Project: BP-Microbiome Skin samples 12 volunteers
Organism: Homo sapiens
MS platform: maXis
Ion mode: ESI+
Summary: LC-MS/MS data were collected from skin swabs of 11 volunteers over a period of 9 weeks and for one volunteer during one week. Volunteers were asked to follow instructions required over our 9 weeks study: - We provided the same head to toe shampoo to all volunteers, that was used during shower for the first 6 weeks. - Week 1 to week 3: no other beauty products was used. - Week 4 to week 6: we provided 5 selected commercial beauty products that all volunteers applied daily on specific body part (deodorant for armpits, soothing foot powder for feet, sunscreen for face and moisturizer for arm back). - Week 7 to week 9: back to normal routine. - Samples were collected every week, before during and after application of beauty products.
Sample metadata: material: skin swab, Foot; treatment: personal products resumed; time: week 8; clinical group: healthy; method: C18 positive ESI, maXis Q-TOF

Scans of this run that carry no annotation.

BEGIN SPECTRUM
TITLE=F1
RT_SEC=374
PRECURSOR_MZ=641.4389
637.347 / 75
603.355 / 88
561.403 / 85
521.308 / 75
507.332 / 77
505.096 / 81
445.394 / 84
441.275 / 80
405.239 / 81
373.234 / 75
365.133 / 85
317.212 / 83
283.188 / 88
265.184 / 100
263.178 / 84
249.191 / 75
221.157 / 84
213.107 / 80
187.109 / 83
141.079 / 77
137.136 / 97
137.096 / 91
END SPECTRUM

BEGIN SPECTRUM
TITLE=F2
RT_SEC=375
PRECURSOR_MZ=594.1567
583.985 / 24
578.366 / 23
578.137 / 38
577.137 / 100
546.348 / 24
479.345 / 25
435.166 / 26
423.263 / 39
391.373 / 26
385.096 / 24
370.145 / 25
359.080 / 30
355.211 / 27
354.234 / 24
335.267 / 32
327.112 / 26
295.127 / 40
258.164 / 29
193.120 / 26
151.110 / 26
135.083 / 30
127.070 / 28
END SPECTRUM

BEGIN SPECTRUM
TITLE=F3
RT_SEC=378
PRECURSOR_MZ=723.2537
723.258 / 7
708.286 / 8
707.276 / 10
687.417 / 8
652.406 / 9
652.335 / 7
503.342 / 7
497.387 / 7
397.081 / 7
384.256 / 9
383.116 / 10
382.114 / 30
381.158 / 8
381.109 / 100
352.220 / 7
336.236 / 7
228.979 / 7
226.956 / 6
225.005 / 7
207.102 / 7
174.129 / 7
167.095 / 7
END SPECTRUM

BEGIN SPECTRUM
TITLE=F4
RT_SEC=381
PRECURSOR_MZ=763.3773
588.906 / 5
437.101 / 5
433.304 / 5
424.240 / 6
422.294 / 5
422.236 / 15
421.232 / 100
420.312 / 5
420.169 / 6
404.316 / 5
400.262 / 9
379.207 / 6
366.142 / 10
365.135 / 25
322.144 / 5
321.142 / 13
305.990 / 5
299.153 / 5
296.163 / 5
221.052 / 5
203.038 / 5
175.117 / 6
END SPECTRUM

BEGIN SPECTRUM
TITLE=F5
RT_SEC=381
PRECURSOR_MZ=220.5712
218.073 / 35
215.023 / 100
212.142 / 28
210.068 / 37
209.985 / 8
209.179 / 23
209.069 / 82
199.018 / 26
178.997 / 40
163.070 / 27
157.084 / 35
154.978 / 22
134.984 / 24
105.035 / 45
95.085 / 37
END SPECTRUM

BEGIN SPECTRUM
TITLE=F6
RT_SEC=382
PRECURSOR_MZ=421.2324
419.242 / 71
419.183 / 79
408.950 / 49
404.300 / 55
401.179 / 76
369.129 / 48
365.137 / 63
337.203 / 54
321.150 / 100
277.178 / 66
271.974 / 60
261.140 / 63
254.996 / 62
239.066 / 53
229.118 / 62
189.045 / 54
171.063 / 48
165.023 / 78
161.091 / 72
157.097 / 57
111.079 / 51
99.079 / 70
END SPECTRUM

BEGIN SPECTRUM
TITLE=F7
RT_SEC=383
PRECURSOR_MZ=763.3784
761.394 / 26
705.427 / 27
657.315 / 28
582.242 / 28
537.315 / 31
515.343 / 31
463.402 / 28
447.309 / 32
421.232 / 100
366.141 / 42
337.231 / 28
321.146 / 29
305.214 / 28
265.103 / 28
244.059 / 29
199.071 / 25
178.144 / 34
177.127 / 29
175.117 / 31
163.072 / 26
117.087 / 33
105.067 / 29
END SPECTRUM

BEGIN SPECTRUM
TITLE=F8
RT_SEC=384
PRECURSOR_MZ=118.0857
118.241 / 8
118.176 / 8
118.085 / 100
END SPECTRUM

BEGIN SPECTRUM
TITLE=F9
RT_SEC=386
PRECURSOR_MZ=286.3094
286.307 / 100
271.204 / 20
268.171 / 19
267.228 / 19
250.228 / 17
233.162 / 12
231.773 / 10
229.831 / 3
165.158 / 21
131.989 / 9
113.063 / 21
97.100 / 20
97.065 / 20
90.978 / 23
END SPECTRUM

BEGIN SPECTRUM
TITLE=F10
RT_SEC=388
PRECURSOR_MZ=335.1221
335.119 / 69
333.333 / 97
333.257 / 46
318.902 / 23
316.175 / 56
314.138 / 50
294.164 / 69
291.122 / 83
268.174 / 83
257.140 / 100
255.209 / 81
241.284 / 61
236.971 / 61
220.170 / 83
147.117 / 64
125.095 / 80
END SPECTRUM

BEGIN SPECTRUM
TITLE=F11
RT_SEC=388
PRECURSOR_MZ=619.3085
619.309 / 100
617.371 / 25
567.398 / 19
558.238 / 10
499.360 / 19
481.328 / 10
452.149 / 10
376.190 / 10
375.192 / 12
371.167 / 13
369.182 / 15
321.241 / 10
319.226 / 11
311.196 / 12
280.175 / 10
271.124 / 10
243.122 / 12
229.172 / 13
227.128 / 13
204.982 / 10
109.066 / 11
87.040 / 10
END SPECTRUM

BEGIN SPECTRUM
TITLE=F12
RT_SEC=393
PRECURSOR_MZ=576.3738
576.373 / 100
574.336 / 49
567.354 / 66
529.876 / 50
517.548 / 47
501.365 / 72
500.340 / 46
445.847 / 54
442.374 / 56
417.253 / 47
398.231 / 52
397.216 / 84
385.309 / 54
384.178 / 50
303.200 / 54
301.136 / 83
279.164 / 49
263.174 / 48
262.108 / 62
183.101 / 50
171.113 / 50
171.098 / 55
END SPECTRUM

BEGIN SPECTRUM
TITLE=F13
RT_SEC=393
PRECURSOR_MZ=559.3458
542.320 / 55
526.354 / 42
526.299 / 41
451.282 / 39
408.250 / 39
325.231 / 46
319.222 / 60
313.744 / 43
311.203 / 50
299.263 / 50
285.151 / 50
266.192 / 47
261.105 / 50
257.197 / 40
245.136 / 41
227.132 / 100
225.106 / 46
221.142 / 53
205.187 / 41
201.164 / 51
179.106 / 64
135.000 / 40
END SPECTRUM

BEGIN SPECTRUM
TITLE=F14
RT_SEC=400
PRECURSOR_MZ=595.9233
593.359 / 96
587.402 / 89
494.320 / 60
370.142 / 53
341.100 / 51
248.082 / 47
239.142 / 50
193.081 / 100
189.132 / 51
176.068 / 59
175.141 / 48
164.076 / 58
163.075 / 49
159.106 / 55
149.057 / 73
139.037 / 55
133.089 / 47
105.030 / 81
103.042 / 54
102.067 / 67
90.065 / 49
89.058 / 55
END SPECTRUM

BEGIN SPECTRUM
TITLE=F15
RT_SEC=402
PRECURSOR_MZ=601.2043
601.205 / 100
599.432 / 16
593.943 / 15
481.180 / 10
423.121 / 11
421.123 / 11
415.237 / 12
405.275 / 10
385.192 / 11
381.094 / 14
353.239 / 10
265.252 / 10
251.050 / 19
233.098 / 9
211.147 / 11
189.044 / 11
177.118 / 19
169.119 / 11
140.066 / 9
139.108 / 9
133.085 / 20
100.049 / 12
END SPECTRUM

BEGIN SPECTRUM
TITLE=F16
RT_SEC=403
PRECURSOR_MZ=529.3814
520.864 / 76
512.860 / 59
509.398 / 61
497.810 / 51
491.795 / 58
490.434 / 53
457.214 / 54
428.770 / 56
428.266 / 74
393.244 / 55
353.213 / 58
231.175 / 56
228.126 / 53
177.108 / 100
171.094 / 57
144.073 / 52
133.083 / 73
127.037 / 53
121.098 / 52
113.133 / 74
111.114 / 54
91.077 / 49
END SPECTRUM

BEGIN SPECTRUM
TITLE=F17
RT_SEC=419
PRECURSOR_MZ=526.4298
526.432 / 100
524.322 / 5
511.416 / 5
511.401 / 5
510.406 / 37
509.405 / 99
328.204 / 13
327.199 / 30
315.290 / 11
283.175 / 9
271.266 / 8
265.172 / 10
228.198 / 6
221.135 / 17
178.115 / 5
177.114 / 23
175.136 / 5
134.090 / 7
133.085 / 39
113.133 / 5
89.058 / 10
85.103 / 5
END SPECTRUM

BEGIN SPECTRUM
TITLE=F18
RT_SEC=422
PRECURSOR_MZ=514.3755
514.372 / 85
508.843 / 64
508.340 / 40
506.420 / 40
506.360 / 97
505.858 / 100
417.241 / 60
406.248 / 63
364.780 / 40
323.742 / 52
315.294 / 42
298.744 / 42
288.191 / 39
251.103 / 41
222.137 / 56
191.177 / 57
168.104 / 50
133.087 / 65
111.114 / 45
107.076 / 47
89.061 / 81
85.102 / 49
END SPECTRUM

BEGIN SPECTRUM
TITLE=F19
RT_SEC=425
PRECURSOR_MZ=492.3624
492.368 / 36
490.403 / 32
484.354 / 51
483.842 / 69
474.196 / 32
462.342 / 46
413.330 / 39
371.232 / 31
369.293 / 32
317.137 / 42
315.281 / 43
229.142 / 36
221.130 / 43
219.063 / 35
193.128 / 35
188.103 / 31
177.113 / 100
175.109 / 51
165.094 / 41
147.078 / 47
105.035 / 35
85.098 / 41
END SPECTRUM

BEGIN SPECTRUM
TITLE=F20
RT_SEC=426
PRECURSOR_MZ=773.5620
773.565 / 100
749.845 / 27
723.649 / 30
715.468 / 29
707.504 / 31
652.843 / 28
530.206 / 28
415.241 / 27
385.181 / 28
293.204 / 30
286.153 / 28
271.262 / 32
253.177 / 27
227.238 / 27
221.132 / 31
209.110 / 29
175.096 / 43
173.095 / 28
140.071 / 31
133.083 / 58
117.100 / 31
89.058 / 31
END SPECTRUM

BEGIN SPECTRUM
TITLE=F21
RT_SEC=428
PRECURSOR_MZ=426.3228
424.365 / 58
418.819 / 66
418.297 / 62
417.806 / 80
393.298 / 49
385.212 / 56
347.316 / 74
327.163 / 65
326.702 / 58
311.309 / 56
296.690 / 66
285.269 / 48
285.165 / 54
239.143 / 54
177.109 / 88
151.097 / 49
133.085 / 88
125.060 / 47
124.079 / 64
113.131 / 100
95.085 / 61
81.068 / 55
END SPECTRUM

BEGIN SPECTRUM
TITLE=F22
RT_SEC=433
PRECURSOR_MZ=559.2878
559.289 / 100
529.872 / 4
524.395 / 4
503.360 / 4
482.319 / 4
455.327 / 6
439.338 / 7
437.267 / 4
412.204 / 4
383.293 / 4
268.177 / 4
265.100 / 5
243.113 / 5
239.090 / 4
223.172 / 5
222.077 / 4
215.150 / 4
177.125 / 4
134.961 / 4
125.095 / 5
114.089 / 4
101.064 / 4
END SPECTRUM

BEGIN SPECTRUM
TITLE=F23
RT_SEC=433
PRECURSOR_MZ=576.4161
576.414 / 100
558.426 / 7
557.430 / 10
556.460 / 7
497.421 / 15
496.420 / 24
480.385 / 7
479.392 / 19
446.406 / 9
424.258 / 7
333.185 / 7
332.989 / 7
287.152 / 7
279.201 / 8
272.108 / 9
228.009 / 8
186.099 / 9
167.106 / 8
164.100 / 9
159.114 / 8
133.083 / 20
90.067 / 8
END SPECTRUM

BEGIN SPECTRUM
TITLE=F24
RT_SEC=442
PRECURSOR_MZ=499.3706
499.369 / 46
493.337 / 29
491.451 / 21
491.354 / 80
490.857 / 100
393.249 / 31
392.747 / 33
384.231 / 62
341.024 / 22
330.246 / 34
295.697 / 32
265.163 / 28
254.138 / 21
221.140 / 27
200.116 / 21
191.070 / 22
177.113 / 69
154.082 / 29
133.085 / 78
131.075 / 21
124.086 / 22
89.059 / 47
END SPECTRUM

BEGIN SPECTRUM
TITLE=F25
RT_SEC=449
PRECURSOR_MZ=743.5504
743.543 / 100
741.664 / 19
740.560 / 20
740.456 / 21
677.467 / 33
657.448 / 20
558.224 / 23
502.335 / 20
479.403 / 19
462.312 / 20
454.986 / 21
434.267 / 19
359.190 / 22
297.238 / 22
233.177 / 19
221.141 / 21
177.116 / 21
173.123 / 24
133.085 / 39
107.068 / 21
97.102 / 26
89.059 / 27
END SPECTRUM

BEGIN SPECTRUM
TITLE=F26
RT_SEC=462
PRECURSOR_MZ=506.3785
506.374 / 52
498.878 / 35
498.356 / 50
497.865 / 73
395.222 / 35
392.749 / 61
391.201 / 50
384.346 / 39
381.798 / 33
346.757 / 37
287.190 / 34
255.280 / 38
232.128 / 37
231.162 / 33
221.133 / 38
199.124 / 41
177.113 / 61
133.086 / 100
99.117 / 37
89.059 / 70
85.098 / 52
85.078 / 34
END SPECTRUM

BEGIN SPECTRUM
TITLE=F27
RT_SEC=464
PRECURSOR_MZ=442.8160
442.813 / 56
434.302 / 53
432.819 / 55
432.327 / 71
329.181 / 55
326.713 / 39
319.198 / 64
318.697 / 82
318.198 / 50
296.184 / 40
254.141 / 60
243.146 / 55
221.140 / 41
188.104 / 67
177.114 / 78
166.113 / 38
166.089 / 64
164.100 / 36
133.085 / 100
111.117 / 58
99.126 / 37
89.058 / 78
END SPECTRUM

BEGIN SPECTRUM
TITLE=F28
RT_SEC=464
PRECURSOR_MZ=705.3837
705.382 / 100
703.441 / 13
689.494 / 12
670.350 / 8
660.066 / 10
586.433 / 13
585.433 / 9
527.294 / 9
462.278 / 9
437.404 / 8
433.803 / 9
367.191 / 10
294.949 / 11
286.237 / 8
265.100 / 10
263.245 / 9
243.122 / 8
234.189 / 10
201.130 / 9
195.067 / 8
193.109 / 9
155.114 / 12
END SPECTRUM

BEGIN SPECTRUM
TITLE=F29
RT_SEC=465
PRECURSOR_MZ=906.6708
906.672 / 100
899.316 / 18
897.272 / 15
890.638 / 18
823.567 / 21
803.605 / 15
516.382 / 22
498.270 / 18
475.294 / 20
405.808 / 19
313.938 / 15
227.142 / 24
178.113 / 18
177.111 / 34
133.085 / 17
131.068 / 18
127.147 / 17
117.087 / 18
111.119 / 22
99.118 / 19
97.102 / 24
89.058 / 23
END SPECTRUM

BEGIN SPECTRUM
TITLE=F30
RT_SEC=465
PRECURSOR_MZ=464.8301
457.320 / 68
456.309 / 40
453.835 / 75
449.388 / 100
422.355 / 66
421.357 / 50
411.361 / 39
351.203 / 78
348.718 / 52
340.705 / 40
315.285 / 48
315.225 / 52
237.129 / 48
221.141 / 42
199.123 / 58
195.133 / 48
133.084 / 60
131.074 / 44
109.099 / 42
96.086 / 40
89.058 / 75
82.998 / 39
END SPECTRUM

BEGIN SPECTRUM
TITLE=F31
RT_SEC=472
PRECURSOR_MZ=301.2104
301.210 / 100
299.690 / 9
299.233 / 9
299.026 / 6
277.281 / 10
275.259 / 13
275.177 / 10
259.247 / 8
258.247 / 13
240.233 / 6
201.189 / 12
194.143 / 7
186.881 / 8
161.056 / 10
160.144 / 10
151.071 / 13
140.118 / 8
112.118 / 10
99.083 / 11
96.084 / 9
END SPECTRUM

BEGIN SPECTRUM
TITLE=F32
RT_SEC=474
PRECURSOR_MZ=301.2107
301.210 / 100
296.293 / 21
282.135 / 25
281.154 / 28
276.272 / 48
269.854 / 11
261.883 / 38
259.251 / 49
258.249 / 78
257.249 / 26
243.898 / 25
241.238 / 31
240.242 / 49
239.232 / 34
231.205 / 4
215.179 / 33
183.098 / 37
173.131 / 10
100.117 / 34
95.087 / 39
END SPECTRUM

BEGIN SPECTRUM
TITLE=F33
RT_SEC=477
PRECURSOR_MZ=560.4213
560.417 / 100
548.887 / 12
523.403 / 10
520.229 / 9
517.349 / 10
462.364 / 11
437.180 / 10
389.261 / 12
387.153 / 9
369.337 / 9
351.288 / 11
303.141 / 13
301.203 / 10
263.235 / 9
227.163 / 11
218.163 / 10
194.085 / 9
177.164 / 9
133.085 / 35
123.115 / 13
114.948 / 13
87.977 / 10
END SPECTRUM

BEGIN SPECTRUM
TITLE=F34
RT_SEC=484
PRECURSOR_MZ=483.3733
483.376 / 100
481.365 / 48
481.327 / 35
463.395 / 44
436.366 / 37
435.377 / 28
420.814 / 18
376.430 / 22
339.258 / 18
321.247 / 21
313.276 / 22
283.195 / 18
263.233 / 23
249.129 / 23
229.106 / 24
227.130 / 24
182.131 / 22
159.099 / 18
150.027 / 20
127.149 / 19
125.091 / 23
89.058 / 33
END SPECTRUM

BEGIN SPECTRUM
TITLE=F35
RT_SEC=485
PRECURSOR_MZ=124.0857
124.086 / 100
124.039 / 36
123.964 / 29
123.089 / 23
END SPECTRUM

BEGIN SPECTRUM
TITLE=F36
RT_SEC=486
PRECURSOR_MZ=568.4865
562.026 / 56
552.500 / 59
551.451 / 65
551.351 / 70
495.811 / 52
485.377 / 53
372.283 / 58
312.253 / 63
280.256 / 52
263.233 / 100
262.252 / 99
240.230 / 46
228.156 / 50
207.913 / 50
181.148 / 64
179.189 / 70
175.151 / 46
155.090 / 59
133.097 / 55
129.053 / 48
93.070 / 56
85.100 / 49
END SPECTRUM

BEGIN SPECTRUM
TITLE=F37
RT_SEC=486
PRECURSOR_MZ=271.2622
255.231 / 51
251.236 / 62
237.122 / 85
197.191 / 58
195.178 / 57
158.115 / 52
137.940 / 9
117.090 / 80
102.063 / 62
99.079 / 100
END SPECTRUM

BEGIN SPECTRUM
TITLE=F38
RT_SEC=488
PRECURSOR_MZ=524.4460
522.521 / 45
522.354 / 90
521.384 / 54
511.398 / 42
509.393 / 100
508.520 / 55
508.419 / 64
507.428 / 72
500.848 / 57
469.237 / 57
287.132 / 60
285.273 / 50
265.078 / 50
254.051 / 50
243.957 / 49
227.124 / 54
215.176 / 48
199.203 / 50
177.112 / 56
157.099 / 47
125.097 / 58
99.045 / 58
END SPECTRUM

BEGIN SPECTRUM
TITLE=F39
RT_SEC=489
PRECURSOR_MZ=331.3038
329.284 / 30
313.290 / 40
312.317 / 50
311.298 / 60
287.247 / 36
284.276 / 26
278.155 / 34
274.089 / 37
262.150 / 15
247.240 / 27
224.245 / 30
216.136 / 63
181.196 / 39
177.162 / 39
150.068 / 58
149.061 / 100
147.078 / 32
135.113 / 53
125.095 / 22
98.104 / 36
98.051 / 36
95.015 / 15
END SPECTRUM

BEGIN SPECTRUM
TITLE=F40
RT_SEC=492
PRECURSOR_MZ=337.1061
337.106 / 100
335.180 / 12
312.084 / 18
297.276 / 23
275.157 / 32
208.211 / 19
187.147 / 20
169.201 / 24
162.140 / 18
161.129 / 23
148.960 / 27
133.972 / 18
END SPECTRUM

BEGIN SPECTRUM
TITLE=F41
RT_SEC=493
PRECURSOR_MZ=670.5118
670.510 / 100
668.468 / 32
667.965 / 25
509.412 / 24
485.340 / 23
442.868 / 25
423.366 / 30
379.242 / 27
351.113 / 23
319.876 / 22
305.194 / 35
297.227 / 32
289.076 / 27
278.238 / 22
273.181 / 26
166.164 / 22
153.128 / 23
146.146 / 24
145.119 / 23
117.088 / 27
87.045 / 25
81.031 / 25
END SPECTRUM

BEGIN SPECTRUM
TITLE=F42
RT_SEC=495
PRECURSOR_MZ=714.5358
714.537 / 100
712.716 / 48
711.493 / 47
696.516 / 46
652.970 / 53
640.891 / 50
605.383 / 48
589.412 / 55
547.329 / 50
520.428 / 48
517.340 / 48
505.347 / 49
454.337 / 69
343.153 / 53
305.135 / 50
300.316 / 56
270.732 / 68
210.112 / 56
201.045 / 57
133.085 / 50
123.078 / 56
97.059 / 51
END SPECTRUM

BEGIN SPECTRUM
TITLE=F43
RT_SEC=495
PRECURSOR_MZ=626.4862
626.487 / 100
623.512 / 31
609.501 / 33
581.457 / 30
508.363 / 29
432.330 / 38
378.333 / 39
371.163 / 28
299.294 / 30
290.216 / 30
261.124 / 33
259.114 / 31
216.926 / 61
185.108 / 28
177.114 / 42
175.135 / 36
157.119 / 36
133.084 / 37
121.099 / 42
117.091 / 44
103.076 / 49
89.056 / 36
END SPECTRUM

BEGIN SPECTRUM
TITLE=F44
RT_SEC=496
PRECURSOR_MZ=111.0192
109.514 / 27
109.016 / 42
108.693 / 6
108.516 / 100
100.513 / 42
99.511 / 30
90.507 / 30
END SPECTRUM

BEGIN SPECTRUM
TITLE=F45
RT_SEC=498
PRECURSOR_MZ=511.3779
497.375 / 51
472.334 / 59
378.828 / 54
350.811 / 66
342.024 / 52
341.245 / 50
275.203 / 57
261.179 / 48
231.895 / 52
229.202 / 48
225.169 / 60
211.127 / 47
203.177 / 49
197.079 / 63
189.173 / 50
188.157 / 49
175.146 / 100
175.112 / 57
166.095 / 74
156.099 / 50
135.116 / 81
133.098 / 59
END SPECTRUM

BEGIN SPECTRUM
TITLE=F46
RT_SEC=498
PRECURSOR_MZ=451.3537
444.224 / 72
433.400 / 55
383.832 / 56
383.174 / 56
330.118 / 68
313.924 / 55
299.122 / 75
247.169 / 84
241.093 / 76
233.189 / 64
203.216 / 100
203.190 / 70
195.133 / 76
187.150 / 66
177.162 / 68
151.151 / 63
141.167 / 71
121.099 / 66
113.091 / 79
111.114 / 71
107.086 / 77
85.065 / 69
END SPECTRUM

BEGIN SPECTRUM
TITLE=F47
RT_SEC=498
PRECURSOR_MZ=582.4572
582.453 / 100
578.269 / 28
566.474 / 26
565.571 / 32
565.457 / 30
565.415 / 27
562.445 / 25
510.275 / 25
479.342 / 30
384.378 / 32
343.312 / 26
325.189 / 27
293.248 / 30
260.245 / 28
230.037 / 28
192.110 / 32
188.100 / 30
147.124 / 35
142.097 / 32
140.076 / 41
133.080 / 51
121.103 / 31
END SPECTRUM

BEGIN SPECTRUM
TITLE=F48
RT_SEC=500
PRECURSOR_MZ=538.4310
538.436 / 100
536.409 / 34
535.461 / 23
535.024 / 31
520.497 / 40
511.430 / 25
498.688 / 24
493.414 / 57
413.263 / 22
315.225 / 25
271.260 / 23
254.165 / 22
243.134 / 22
236.232 / 25
216.932 / 26
210.112 / 41
177.115 / 36
174.135 / 32
133.087 / 28
129.050 / 27
121.103 / 23
97.096 / 28
END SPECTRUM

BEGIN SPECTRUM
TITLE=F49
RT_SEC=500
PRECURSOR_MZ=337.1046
337.105 / 100
334.998 / 21
301.106 / 11
299.071 / 9
260.861 / 21
207.922 / 28
190.900 / 29
151.096 / 21
END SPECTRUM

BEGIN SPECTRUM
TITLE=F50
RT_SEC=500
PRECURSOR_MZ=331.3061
331.302 / 66
314.311 / 24
305.062 / 29
303.273 / 23
296.094 / 29
285.901 / 22
274.860 / 34
274.060 / 36
249.164 / 45
234.128 / 49
231.217 / 42
227.196 / 41
223.021 / 37
210.146 / 41
193.217 / 50
184.978 / 36
150.061 / 30
149.063 / 100
109.062 / 11
107.066 / 47
99.063 / 53
85.971 / 39
END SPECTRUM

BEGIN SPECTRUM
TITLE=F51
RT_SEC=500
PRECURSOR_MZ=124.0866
124.087 / 100
99.535 / 29
END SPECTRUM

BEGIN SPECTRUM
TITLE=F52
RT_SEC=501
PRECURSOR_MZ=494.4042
494.403 / 100
492.448 / 18
484.338 / 21
477.146 / 18
476.304 / 18
453.325 / 20
449.386 / 58
409.738 / 18
405.356 / 18
405.232 / 18
380.862 / 23
261.227 / 19
239.143 / 29
213.128 / 22
197.077 / 19
191.100 / 19
175.130 / 30
173.152 / 23
141.174 / 20
139.075 / 18
133.085 / 35
114.133 / 19
END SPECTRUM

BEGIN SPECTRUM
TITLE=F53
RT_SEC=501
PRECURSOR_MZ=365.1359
365.138 / 100
363.206 / 37
347.313 / 22
336.218 / 37
305.142 / 44
300.806 / 24
296.169 / 11
282.904 / 5
252.867 / 17
251.088 / 38
226.942 / 48
203.105 / 34
184.883 / 41
173.961 / 12
151.093 / 53
150.024 / 39
149.033 / 46
127.145 / 24
95.128 / 46
95.085 / 44
90.975 / 35
END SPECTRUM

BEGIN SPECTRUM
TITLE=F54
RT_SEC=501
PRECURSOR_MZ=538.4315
538.429 / 100
536.367 / 35
535.318 / 37
529.355 / 45
517.322 / 36
507.337 / 36
496.387 / 34
436.183 / 39
427.331 / 35
361.995 / 37
358.275 / 37
289.079 / 34
282.884 / 42
282.269 / 35
265.269 / 37
264.276 / 34
183.214 / 34
180.122 / 36
177.111 / 45
135.120 / 38
133.085 / 79
107.068 / 45
END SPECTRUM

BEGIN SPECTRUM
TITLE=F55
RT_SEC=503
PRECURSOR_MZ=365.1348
365.133 / 100
363.263 / 16
350.279 / 11
347.305 / 26
347.113 / 20
338.284 / 27
320.791 / 17
309.131 / 33
296.871 / 24
284.152 / 31
270.896 / 28
253.826 / 7
250.861 / 26
185.002 / 24
184.887 / 25
179.089 / 25
144.183 / 26
142.161 / 32
97.110 / 31
END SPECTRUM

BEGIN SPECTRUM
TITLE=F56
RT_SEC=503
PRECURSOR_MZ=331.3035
331.303 / 100
329.277 / 30
329.184 / 45
314.297 / 54
290.911 / 40
270.157 / 16
245.039 / 13
227.949 / 60
215.118 / 23
212.166 / 40
182.891 / 43
150.071 / 55
149.054 / 41
129.064 / 30
102.943 / 5
85.100 / 60
END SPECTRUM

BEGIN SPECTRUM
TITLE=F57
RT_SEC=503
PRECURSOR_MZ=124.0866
124.087 / 100
83.664 / 29
END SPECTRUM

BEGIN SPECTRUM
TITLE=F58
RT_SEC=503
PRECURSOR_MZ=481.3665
481.370 / 100
479.825 / 28
479.362 / 83
465.356 / 37
464.414 / 28
445.359 / 42
434.395 / 28
366.841 / 32
341.175 / 35
318.243 / 33
273.218 / 30
235.151 / 28
209.122 / 33
193.120 / 27
183.111 / 34
167.118 / 28
157.102 / 29
154.917 / 34
145.101 / 38
136.120 / 27
99.115 / 36
87.051 / 34
END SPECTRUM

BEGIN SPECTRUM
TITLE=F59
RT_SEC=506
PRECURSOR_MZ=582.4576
580.483 / 76
580.436 / 50
579.438 / 44
565.479 / 76
561.367 / 41
549.443 / 52
525.284 / 59
519.242 / 45
459.300 / 62
393.852 / 40
382.327 / 57
339.287 / 41
283.252 / 41
280.272 / 41
278.969 / 44
256.109 / 73
239.165 / 56
195.100 / 71
187.115 / 62
153.130 / 59
121.112 / 65
117.088 / 100
END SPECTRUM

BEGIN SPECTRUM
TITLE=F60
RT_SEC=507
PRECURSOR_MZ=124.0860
124.105 / 25
124.085 / 100
124.036 / 29
123.089 / 23
END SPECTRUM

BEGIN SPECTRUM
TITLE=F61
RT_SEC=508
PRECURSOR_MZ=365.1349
365.137 / 100
363.274 / 10
348.306 / 12
291.908 / 2
222.166 / 15
168.102 / 15
157.119 / 21
149.018 / 15
140.066 / 20
109.099 / 14
89.062 / 13
END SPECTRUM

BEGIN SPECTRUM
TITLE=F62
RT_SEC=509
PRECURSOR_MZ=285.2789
267.263 / 45
261.893 / 61
253.912 / 39
247.239 / 45
244.115 / 48
243.228 / 100
240.871 / 53
223.199 / 35
203.131 / 26
196.182 / 42
191.183 / 43
182.168 / 41
159.134 / 35
157.139 / 67
153.128 / 62
140.995 / 48
139.111 / 47
125.128 / 54
115.076 / 63
111.083 / 36
103.075 / 59
85.100 / 39
END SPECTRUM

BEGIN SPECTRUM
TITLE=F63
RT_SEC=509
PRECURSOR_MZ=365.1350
365.133 / 100
363.276 / 11
363.195 / 25
348.321 / 15
319.201 / 9
319.044 / 11
285.279 / 10
281.001 / 13
265.252 / 15
250.040 / 17
249.254 / 7
235.886 / 14
229.163 / 17
221.231 / 13
221.192 / 2
209.190 / 11
151.095 / 6
147.114 / 3
137.134 / 16
117.066 / 4
105.065 / 22
END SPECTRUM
